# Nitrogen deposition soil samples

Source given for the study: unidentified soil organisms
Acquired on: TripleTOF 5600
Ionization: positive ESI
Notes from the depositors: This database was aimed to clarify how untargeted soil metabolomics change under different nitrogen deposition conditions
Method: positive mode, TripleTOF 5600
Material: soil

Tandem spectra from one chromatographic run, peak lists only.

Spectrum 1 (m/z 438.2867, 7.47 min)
217.1576 ... 100, 265.1655 ... 46, 223.1062 ... 35, 163.0759 ... 30, 193.0868 ... 29
185.1285 ... 27, 133.0651 ... 27, 91.0570 ... 22, 167.0736 ... 21, 217.1188 ... 16
263.1094 ... 15, 261.1293 ... 15, 238.0945 ... 15, 334.2070 ... 13, 113.0233 ... 12
170.1132 ... 12, 159.0632 ... 12, 357.1969 ... 9

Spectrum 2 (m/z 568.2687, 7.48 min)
80.0518 ... 100, 105.0692 ... 32, 249.1118 ... 18, 273.1717 ... 17, 302.1454 ... 16
230.1332 ... 6

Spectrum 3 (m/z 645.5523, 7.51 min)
348.2852 ... 100, 320.2531 ... 86, 347.2796 ... 20, 349.2917 ... 14, 318.2467 ... 4
346.2667 ... 4

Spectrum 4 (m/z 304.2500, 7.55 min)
111.1170 ... 100, 69.0719 ... 67, 91.0560 ... 30, 220.1720 ... 20, 94.0683 ... 12
212.2336 ... 11, 262.2057 ... 10, 58.0690 ... 9, 71.0514 ... 7, 57.0733 ... 6
199.1695 ... 6, 185.1140 ... 5, 83.0889 ... 4

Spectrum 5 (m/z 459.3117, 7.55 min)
441.2986 ... 100, 459.3073 ... 67, 167.0698 ... 65, 113.0240 ... 22, 423.2892 ... 9
195.0980 ... 7, 261.1512 ... 5, 135.0802 ... 5, 133.0980 ... 5

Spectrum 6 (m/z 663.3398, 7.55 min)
147.0455 ... 100, 119.0496 ... 9, 366.2585 ... 9, 194.1066 ... 9, 249.1662 ... 7
248.1617 ... 7

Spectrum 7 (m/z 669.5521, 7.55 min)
346.2727 ... 100, 372.3432 ... 11, 336.2246 ... 7, 296.2629 ... 6, 372.1996 ... 5

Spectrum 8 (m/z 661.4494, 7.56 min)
320.2567 ... 100, 661.4471 ... 70, 336.2272 ... 42, 364.2873 ... 32, 541.3405 ... 16
365.2605 ... 13, 504.3524 ... 12, 335.1368 ... 10, 248.1571 ... 8, 89.0632 ... 8
364.2490 ... 7, 349.2939 ... 7, 133.0858 ... 6, 291.2206 ... 6

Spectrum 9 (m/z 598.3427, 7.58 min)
320.2563 ... 100, 557.3304 ... 57, 511.3107 ... 55, 557.3101 ... 34, 282.2684 ... 18
475.2952 ... 12, 264.2316 ... 10, 581.3406 ... 7, 493.2842 ... 7, 280.2601 ... 6
245.2236 ... 6, 575.3176 ... 5, 121.0977 ... 4

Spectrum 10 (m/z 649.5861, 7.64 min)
324.2871 ... 100, 307.2632 ... 39, 320.2595 ... 22, 348.2870 ... 9

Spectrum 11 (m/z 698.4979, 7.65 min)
308.2965 ... 100, 348.2867 ... 54, 680.4573 ... 20, 663.5153 ... 20, 291.2646 ... 15
346.2755 ... 14, 161.1292 ... 5

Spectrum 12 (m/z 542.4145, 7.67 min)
542.4072 ... 100, 297.1670 ... 44, 525.4030 ... 31, 525.3755 ... 12, 507.3378 ... 12
45.0383 ... 9, 155.1069 ... 9, 177.1105 ... 9, 87.0845 ... 9, 89.0597 ... 8
133.0904 ... 7, 115.0772 ... 6, 133.0843 ... 5, 213.1070 ... 4, 241.1129 ... 2
183.1087 ... 2

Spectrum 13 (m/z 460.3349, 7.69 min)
381.2898 ... 100, 255.1475 ... 38, 339.2488 ... 35, 297.1974 ... 32, 213.1014 ... 24
339.2335 ... 10, 442.3952 ... 9, 443.3716 ... 7, 136.1102 ... 6, 137.1120 ... 5

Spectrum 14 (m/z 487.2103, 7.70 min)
403.1115 ... 100, 487.2091 ... 81, 445.1575 ... 50, 445.1766 ... 36, 387.0854 ... 32
402.1124 ... 15, 445.1421 ... 12, 444.1541 ... 8, 387.0655 ... 7, 385.1047 ... 5

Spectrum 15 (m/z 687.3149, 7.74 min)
451.1523 ... 100, 483.1776 ... 81, 346.2675 ... 28, 322.1245 ... 27, 419.1293 ... 20
137.0604 ... 18, 321.1154 ... 13, 390.2307 ... 11, 483.2022 ... 11, 468.1557 ... 11
289.0831 ... 10, 437.1456 ... 9, 585.2451 ... 9, 423.1600 ... 9, 345.1592 ... 9
280.2631 ... 9, 436.1431 ... 8, 161.0615 ... 7

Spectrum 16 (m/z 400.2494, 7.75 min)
400.2521 ... 100, 312.2357 ... 43, 208.0600 ... 23, 180.0640 ... 19, 174.0942 ... 8
95.0872 ... 7, 204.0565 ... 6, 73.0324 ... 5, 149.1319 ... 5, 365.3015 ... 4
347.2884 ... 4, 340.2362 ... 4, 191.1781 ... 3, 74.0984 ... 3, 152.0660 ... 2

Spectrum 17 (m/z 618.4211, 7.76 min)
618.4194 ... 100, 573.4017 ... 43, 291.2285 ... 40, 572.3448 ... 19, 133.0858 ... 18
320.2590 ... 16, 346.2731 ... 15, 335.2679 ... 14, 73.0317 ... 13, 247.2217 ... 9
247.2051 ... 6, 205.1030 ... 6, 205.1151 ... 6, 505.4195 ... 4, 236.1556 ... 3
177.1057 ... 3

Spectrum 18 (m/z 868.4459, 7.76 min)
351.1250 ... 100, 453.1886 ... 58, 319.1014 ... 31, 717.3149 ... 18, 421.1680 ... 13
571.3274 ... 8, 571.3454 ... 7, 749.3383 ... 5, 209.0794 ... 5

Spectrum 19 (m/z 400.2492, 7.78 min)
400.2514 ... 100, 312.2296 ... 45, 208.0592 ... 21, 180.0640 ... 16, 340.2046 ... 12
340.2369 ... 10, 174.0904 ... 6, 120.0463 ... 5, 347.2683 ... 5, 160.0753 ... 5
148.0412 ... 4, 133.0867 ... 4, 152.0683 ... 4, 148.0497 ... 3, 318.1665 ... 3
123.1219 ... 3, 119.0885 ... 3, 95.0850 ... 3

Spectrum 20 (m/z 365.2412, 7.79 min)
302.2459 ... 100, 172.0770 ... 16, 114.0919 ... 13, 89.0629 ... 11

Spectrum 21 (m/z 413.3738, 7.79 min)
395.3590 ... 100, 212.2362 ... 66, 413.3729 ... 61, 230.2474 ... 34, 396.3551 ... 15
121.0634 ... 8, 97.0668 ... 7, 121.1031 ... 6

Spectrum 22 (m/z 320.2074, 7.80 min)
121.0132 ... 100, 285.1708 ... 92, 203.0902 ... 32, 118.9978 ... 16, 274.1965 ... 6
137.0046 ... 5

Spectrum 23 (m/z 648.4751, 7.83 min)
325.2970 ... 100, 324.2878 ... 81, 307.2605 ... 69, 352.2437 ... 36, 165.1139 ... 31
308.2803 ... 27, 319.2230 ... 26, 308.2632 ... 25, 167.0233 ... 17, 319.2433 ... 17
289.1789 ... 15, 167.1438 ... 10, 133.0873 ... 9, 194.1156 ... 8, 109.1005 ... 6
89.0596 ... 5, 631.4410 ... 5

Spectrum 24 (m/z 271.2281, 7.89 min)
225.2196 ... 100, 83.0838 ... 14, 95.0846 ... 12, 109.1008 ... 9, 41.0471 ... 6
71.0530 ... 6, 67.0523 ... 6, 100.1091 ... 5, 81.0703 ... 4

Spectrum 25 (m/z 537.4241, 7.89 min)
280.2581 ... 100, 281.0485 ... 53, 213.1469 ... 46, 258.1606 ... 42, 121.0998 ... 23
107.0936 ... 22, 280.2670 ... 17, 251.2048 ... 17, 107.0812 ... 16, 504.0989 ... 12
502.4259 ... 12, 83.0895 ... 10, 326.9700 ... 9, 166.1653 ... 7

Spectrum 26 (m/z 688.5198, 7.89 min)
688.5154 ... 100, 89.0594 ... 16, 359.3695 ... 13, 133.0863 ... 12, 358.3526 ... 12
358.3866 ... 8, 301.2726 ... 8, 671.4806 ... 7, 327.2037 ... 6, 671.5071 ... 6
358.3661 ... 5, 177.1190 ... 5, 395.1840 ... 4, 71.0887 ... 2, 85.1075 ... 2
257.2503 ... 1, 241.2024 ... 1

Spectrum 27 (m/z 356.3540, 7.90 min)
338.3384 ... 100, 100.0765 ... 11

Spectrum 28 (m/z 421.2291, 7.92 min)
341.2667 ... 100, 341.2528 ... 41, 105.0701 ... 14, 403.2963 ... 11, 341.2903 ... 10
133.0643 ... 9, 386.3335 ... 7, 147.0802 ... 6, 107.0428 ... 6, 202.1300 ... 5
71.0864 ... 4, 67.0569 ... 4, 133.0594 ... 4

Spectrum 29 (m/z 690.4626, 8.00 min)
259.1689 ... 100, 655.4127 ... 22, 599.3546 ... 13, 463.2818 ... 10, 543.2996 ... 10
346.2773 ... 7, 637.4693 ... 5, 632.4794 ... 5

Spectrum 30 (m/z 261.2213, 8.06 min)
93.0701 ... 100, 91.0543 ... 97, 79.0552 ... 83, 121.1004 ... 78, 107.0849 ... 76
105.0689 ... 67, 261.2195 ... 62, 135.1148 ... 49, 81.0711 ... 48, 67.0566 ... 47
243.2084 ... 46, 95.0840 ... 43, 77.0389 ... 42, 131.0840 ... 36, 159.1144 ... 35
149.1324 ... 31, 55.0577 ... 29, 147.1136 ... 23

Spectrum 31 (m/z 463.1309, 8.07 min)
281.0515 ... 100, 207.0335 ... 66, 223.0631 ... 47, 266.9984 ... 23, 355.0681 ... 21
297.0822 ... 13, 265.0196 ... 12, 149.0442 ... 7, 73.0473 ... 7, 225.0419 ... 5
190.9993 ... 5, 248.9936 ... 4

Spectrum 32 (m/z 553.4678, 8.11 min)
300.2284 ... 100, 276.2293 ... 16, 255.2520 ... 12, 254.2480 ... 8, 220.2122 ... 4
111.1151 ... 4, 159.0775 ... 4

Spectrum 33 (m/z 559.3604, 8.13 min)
279.1607 ... 100, 261.1487 ... 61, 167.0345 ... 37, 263.1996 ... 16, 151.0761 ... 13
559.3557 ... 12, 123.0440 ... 12, 163.0751 ... 11, 149.0240 ... 8, 233.1540 ... 8
149.0609 ... 6, 252.1170 ... 6, 235.1696 ... 5, 177.0549 ... 5, 299.2530 ... 5
177.0937 ... 5, 133.0652 ... 4, 191.0743 ... 4

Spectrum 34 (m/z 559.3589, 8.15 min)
279.1614 ... 100, 261.1504 ... 70, 167.0341 ... 49, 263.1999 ... 19, 151.0761 ... 18
559.3521 ... 14, 149.0247 ... 14, 163.0773 ... 12, 177.0551 ... 11, 523.3461 ... 11
233.1571 ... 8, 123.0474 ... 8, 235.1707 ... 7, 252.1228 ... 7, 243.1430 ... 6
305.2649 ... 6, 137.0590 ... 6, 282.2814 ... 5

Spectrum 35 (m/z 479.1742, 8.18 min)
231.0857 ... 100, 285.0977 ... 76, 165.0739 ... 50, 139.0577 ... 49, 240.2350 ... 34
205.0667 ... 33, 202.0427 ... 23, 153.0354 ... 18, 289.1106 ... 17, 462.3331 ... 16
461.1556 ... 16, 259.0784 ... 16, 257.0703 ... 16, 163.0586 ... 16, 107.0521 ... 15
231.0553 ... 15, 226.1607 ... 15, 123.0272 ... 14

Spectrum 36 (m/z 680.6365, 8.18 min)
627.4731 ... 100, 337.3278 ... 90, 336.3220 ... 89, 326.2962 ... 88, 308.2935 ... 70
309.2996 ... 62, 427.3234 ... 55, 273.2626 ... 51, 320.3053 ... 48, 428.2324 ... 37
254.2518 ... 28, 427.2524 ... 28, 380.2347 ... 26, 319.3099 ... 24, 308.3163 ... 23
291.2676 ... 23, 309.2688 ... 20, 427.2801 ... 18

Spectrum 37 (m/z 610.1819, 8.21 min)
355.0710 ... 100, 267.0041 ... 37, 281.0504 ... 34, 221.0858 ... 21, 415.0386 ... 17
401.0010 ... 14, 147.0689 ... 12, 557.4018 ... 10, 310.1659 ... 10, 73.0502 ... 9
245.2238 ... 9, 357.2064 ... 8, 145.1011 ... 7, 400.9586 ... 5, 95.0831 ... 4

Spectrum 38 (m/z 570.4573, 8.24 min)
371.2281 ... 100, 570.4509 ... 98, 133.0858 ... 57, 89.0599 ... 43, 553.4172 ... 31
177.1103 ... 23, 327.1985 ... 23, 290.2699 ... 16, 291.2705 ... 11, 45.0369 ... 9
242.2496 ... 8, 265.1657 ... 7, 552.5234 ... 6, 181.0874 ... 6, 273.2744 ... 5
221.1527 ... 5, 107.0508 ... 4, 272.2568 ... 4

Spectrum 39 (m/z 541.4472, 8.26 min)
541.4492 ... 100, 337.2648 ... 24, 288.2514 ... 4, 288.0968 ... 3, 133.1030 ... 3
121.1016 ... 3, 69.0771 ... 2, 531.3820 ... 2, 531.4009 ... 1, 505.4217 ... 1

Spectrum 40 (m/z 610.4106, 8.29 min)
302.2496 ... 100, 355.0792 ... 87, 280.2676 ... 68, 263.2403 ... 47, 245.2350 ... 29
356.0650 ... 16, 119.0878 ... 16, 161.1319 ... 15, 610.4193 ... 14, 267.0142 ... 14
81.0731 ... 11, 95.0862 ... 11, 83.0873 ... 11, 331.2216 ... 11, 109.1045 ... 10
279.2289 ... 10, 145.0686 ... 9, 128.1058 ... 9

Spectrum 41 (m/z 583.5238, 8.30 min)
303.2506 ... 100, 304.2509 ... 60, 302.2488 ... 32, 219.1759 ... 5

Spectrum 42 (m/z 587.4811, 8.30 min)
337.1909 ... 100, 336.1773 ... 23, 184.0279 ... 21, 307.7273 ... 15, 135.1187 ... 13
303.2434 ... 12, 569.3747 ... 11, 587.4816 ... 8, 447.8484 ... 7, 170.0069 ... 6
240.0983 ... 5, 131.0917 ... 5, 81.0688 ... 4, 302.2518 ... 4

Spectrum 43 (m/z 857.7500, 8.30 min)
299.2381 ... 100, 438.8641 ... 99, 578.4926 ... 89, 299.7381 ... 37, 439.3710 ... 27
578.9926 ... 19, 439.3583 ... 9, 436.2626 ... 9, 578.9769 ... 8, 577.3682 ... 5
437.2721 ... 5

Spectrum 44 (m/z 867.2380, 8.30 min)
337.1904 ... 100, 448.3585 ... 47, 587.9769 ... 42, 447.8573 ... 36, 338.1987 ... 32
336.1835 ... 28, 302.2472 ... 26, 448.8587 ... 23, 588.4811 ... 22, 280.2697 ... 18
339.1873 ... 18, 587.4840 ... 17, 727.6239 ... 17, 587.9988 ... 12, 588.3549 ... 9
334.1746 ... 9, 728.0918 ... 7, 307.7242 ... 7

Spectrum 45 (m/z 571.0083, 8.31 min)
291.7508 ... 100, 571.0011 ... 76, 263.2364 ... 58, 291.2554 ... 53, 302.2391 ... 48
431.3771 ... 45, 246.2287 ... 44, 430.8798 ... 41, 95.0884 ... 36, 245.2299 ... 36
292.2491 ... 35, 264.2416 ... 34, 81.0715 ... 31, 109.1038 ... 30, 161.1294 ... 29
69.0717 ... 26, 133.1041 ... 26, 124.1278 ... 23

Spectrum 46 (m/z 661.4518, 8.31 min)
336.1804 ... 100, 382.1861 ... 27, 661.4461 ... 23, 381.2886 ... 13, 334.1690 ... 13
184.0239 ... 11, 210.0430 ... 11, 170.0111 ... 10, 266.0995 ... 9, 382.2738 ... 7
382.2005 ... 7, 155.9955 ... 7, 172.0288 ... 6, 240.0925 ... 6, 380.1765 ... 5
208.0238 ... 5, 161.1326 ... 5, 224.0637 ... 4

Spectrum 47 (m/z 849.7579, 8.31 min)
570.5029 ... 100, 430.8747 ... 69, 571.0047 ... 64, 431.3799 ... 19, 291.2470 ... 19
439.8854 ... 19, 291.7437 ... 11, 571.4805 ... 11, 302.2317 ... 6, 300.2497 ... 6
569.9922 ... 5

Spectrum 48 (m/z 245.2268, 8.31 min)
91.0540 ... 100, 105.0710 ... 78, 245.2228 ... 69, 133.1003 ... 61, 119.0843 ... 55
93.0696 ... 51, 81.0696 ... 48, 79.0553 ... 46, 175.1468 ... 40, 67.0555 ... 36
161.1335 ... 35, 95.0861 ... 32, 121.1007 ... 30, 149.1313 ... 27, 147.1143 ... 27
107.0825 ... 21, 163.1469 ... 20, 135.1159 ... 17

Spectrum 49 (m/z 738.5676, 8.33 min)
315.2322 ... 100, 459.3112 ... 32, 333.2427 ... 11, 703.5294 ... 8, 231.1383 ... 5

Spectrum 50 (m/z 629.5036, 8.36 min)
350.2368 ... 100, 629.4979 ... 25, 349.2781 ... 12, 111.0796 ... 7, 304.2328 ... 6
302.2455 ... 6

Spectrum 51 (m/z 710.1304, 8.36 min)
570.4905 ... 100, 430.8769 ... 80, 570.5122 ... 76, 291.2453 ... 64, 291.7465 ... 47
431.3824 ... 38, 571.0145 ... 35, 431.3247 ... 33, 570.9917 ... 16, 291.2569 ... 16
439.8986 ... 14, 431.2821 ... 14, 207.0879 ... 13, 300.2597 ... 12, 571.0283 ... 11
385.1932 ... 9, 534.4370 ... 5, 385.1752 ... 4

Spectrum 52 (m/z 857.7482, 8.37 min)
438.8641 ... 100, 299.2352 ... 85, 578.4869 ... 51, 439.3607 ... 27, 299.7405 ... 26
578.9818 ... 20, 718.6140 ... 9, 579.0009 ... 5

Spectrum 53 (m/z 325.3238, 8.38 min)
46.0681 ... 100, 81.0698 ... 78, 95.0877 ... 16, 55.0560 ... 12, 263.2315 ... 9
244.8201 ... 9, 83.0902 ... 5, 69.0716 ... 5

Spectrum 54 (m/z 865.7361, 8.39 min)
302.2453 ... 100, 307.2216 ... 61, 446.8486 ... 46, 587.4734 ... 23, 586.4884 ... 23
306.7254 ... 19, 307.7278 ... 14, 586.9706 ... 12, 334.1799 ... 9, 446.3523 ... 7
446.8702 ... 4

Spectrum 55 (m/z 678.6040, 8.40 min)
381.3366 ... 100, 363.3308 ... 84, 399.3508 ... 23, 399.1766 ... 20, 345.3161 ... 17
280.2640 ... 15, 327.3142 ... 12, 661.4521 ... 12, 263.2311 ... 8, 399.3211 ... 7
336.1774 ... 6, 153.1638 ... 6, 381.3720 ... 4, 335.3428 ... 4

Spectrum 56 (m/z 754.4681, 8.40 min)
280.2700 ... 100, 754.4613 ... 43, 245.2320 ... 29, 163.0749 ... 21, 263.2330 ... 16
475.3248 ... 15, 198.1875 ... 12, 159.0845 ... 11, 107.0469 ... 9, 81.0712 ... 8
133.0671 ... 5, 121.0657 ... 5, 475.3079 ... 5, 475.3525 ... 5, 145.0656 ... 4

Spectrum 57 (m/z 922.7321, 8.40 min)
364.2155 ... 100, 643.4760 ... 41, 318.2092 ... 15, 644.4728 ... 7, 922.7194 ... 4

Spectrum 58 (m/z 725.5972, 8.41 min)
302.2484 ... 100, 428.3529 ... 88, 427.3447 ... 57, 307.2250 ... 47, 446.3470 ... 43
306.7260 ... 35, 409.3250 ... 30, 446.8455 ... 22, 427.3145 ... 18, 280.2596 ... 17
708.5267 ... 12, 263.2377 ... 11, 410.3520 ... 9, 690.4180 ... 9, 410.3191 ... 7
352.3197 ... 6, 307.7227 ... 6, 691.5338 ... 6

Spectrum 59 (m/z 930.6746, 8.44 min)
336.1806 ... 100, 372.1578 ... 66, 651.4095 ... 27, 371.1597 ... 12, 930.6876 ... 6
334.1697 ... 5

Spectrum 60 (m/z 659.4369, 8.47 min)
334.1835 ... 100, 380.1916 ... 66, 659.4301 ... 11, 330.1419 ... 9, 380.2691 ... 9
332.1592 ... 8, 344.1739 ... 7, 333.1797 ... 6, 207.1603 ... 6, 344.1599 ... 6
263.2458 ... 5, 221.1786 ... 5, 245.2287 ... 5, 81.0729 ... 4, 330.1656 ... 4

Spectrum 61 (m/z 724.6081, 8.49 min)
427.3421 ... 100, 409.3307 ... 51, 724.6038 ... 23, 280.2642 ... 10, 353.3066 ... 10
263.2389 ... 6, 445.3457 ... 4

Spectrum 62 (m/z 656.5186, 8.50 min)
377.2681 ... 100, 377.3199 ... 11, 302.2491 ... 10, 621.4703 ... 7, 585.4760 ... 6
277.2136 ... 4

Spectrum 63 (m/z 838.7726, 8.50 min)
280.2648 ... 100, 263.2390 ... 35, 559.5219 ... 30, 245.2280 ... 13

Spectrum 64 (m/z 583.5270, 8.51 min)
303.2484 ... 100, 302.2464 ... 49, 304.2493 ... 44

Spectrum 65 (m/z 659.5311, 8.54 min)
334.1836 ... 100, 193.1439 ... 79, 380.1915 ... 65, 222.1460 ... 58, 380.2750 ... 53
659.5372 ... 43, 334.2738 ... 34, 380.2923 ... 18, 192.1360 ... 16, 238.1438 ... 16
302.2519 ... 15, 81.0206 ... 15, 221.1427 ... 15, 266.1281 ... 11, 236.0720 ... 11
178.1237 ... 10, 362.1837 ... 9, 164.1062 ... 9

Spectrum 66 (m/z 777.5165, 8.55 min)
468.3370 ... 100, 337.2491 ... 70, 497.3263 ... 67, 742.5158 ... 31, 189.1218 ... 27
777.5151 ... 26, 355.2509 ... 22, 497.2806 ... 21, 621.4191 ... 17, 326.2798 ... 17
530.3506 ... 16, 498.3883 ... 15, 261.1653 ... 15, 72.0824 ... 12, 558.3375 ... 11
558.3608 ... 11, 451.3346 ... 10, 86.0948 ... 10

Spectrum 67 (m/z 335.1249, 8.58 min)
335.1216 ... 100, 278.0921 ... 10, 149.0139 ... 6

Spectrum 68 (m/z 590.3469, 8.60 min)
573.2990 ... 100, 573.4094 ... 60, 161.1318 ... 50, 334.2424 ... 27, 133.1018 ... 25
119.0876 ... 23, 313.2794 ... 22, 573.3510 ... 20, 572.4155 ... 20, 173.0842 ... 19
201.1185 ... 18, 396.1817 ... 17, 572.4510 ... 15, 89.0618 ... 15, 291.2379 ... 14
373.1962 ... 14, 111.0493 ... 13, 129.0508 ... 12

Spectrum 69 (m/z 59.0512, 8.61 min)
43.0208 ... 100, 42.0126 ... 18, 41.0397 ... 6, 41.0433 ... 5

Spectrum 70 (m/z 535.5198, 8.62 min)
268.2614 ... 100, 256.2650 ... 52, 233.2269 ... 26, 281.0536 ... 23, 280.2604 ... 11
156.1429 ... 11, 145.0653 ... 10, 280.2755 ... 9, 97.1038 ... 8, 95.0824 ... 8
251.1122 ... 8, 135.1193 ... 8, 147.0753 ... 6, 107.0464 ... 5, 55.0557 ... 5
153.1325 ... 4

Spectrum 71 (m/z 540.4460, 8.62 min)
327.1990 ... 100, 540.4421 ... 70, 133.0870 ... 64, 89.0604 ... 37, 523.4253 ... 16
177.1111 ... 13, 283.1832 ... 9, 95.0828 ... 4

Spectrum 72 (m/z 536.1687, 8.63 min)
281.0502 ... 100, 339.3021 ... 55, 357.2970 ... 51, 247.2452 ... 47, 339.2877 ... 47
184.0728 ... 42, 341.0206 ... 37, 326.9636 ... 30, 265.2449 ... 28, 265.2582 ... 25
121.1040 ... 22, 147.0657 ... 18, 536.1642 ... 17, 501.3897 ... 16, 371.0876 ... 14
104.1055 ... 14, 149.1367 ... 13, 281.2698 ... 12

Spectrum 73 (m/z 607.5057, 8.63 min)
572.4410 ... 100, 590.4163 ... 97, 590.4540 ... 92, 334.2390 ... 76, 607.5140 ... 66
95.0882 ... 39, 277.2174 ... 28, 589.4860 ... 28, 328.2464 ... 28, 310.2353 ... 27
133.1015 ... 26, 280.2649 ... 25, 180.1364 ... 20, 167.1420 ... 20, 97.0996 ... 15
161.1319 ... 14, 352.2384 ... 14, 81.0680 ... 14

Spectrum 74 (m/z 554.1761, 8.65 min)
355.0698 ... 100, 371.1014 ... 74, 266.9995 ... 49, 281.0512 ... 46, 223.0634 ... 42
207.0328 ... 28, 73.0486 ... 15, 297.0810 ... 8, 265.0198 ... 7, 341.0150 ... 5
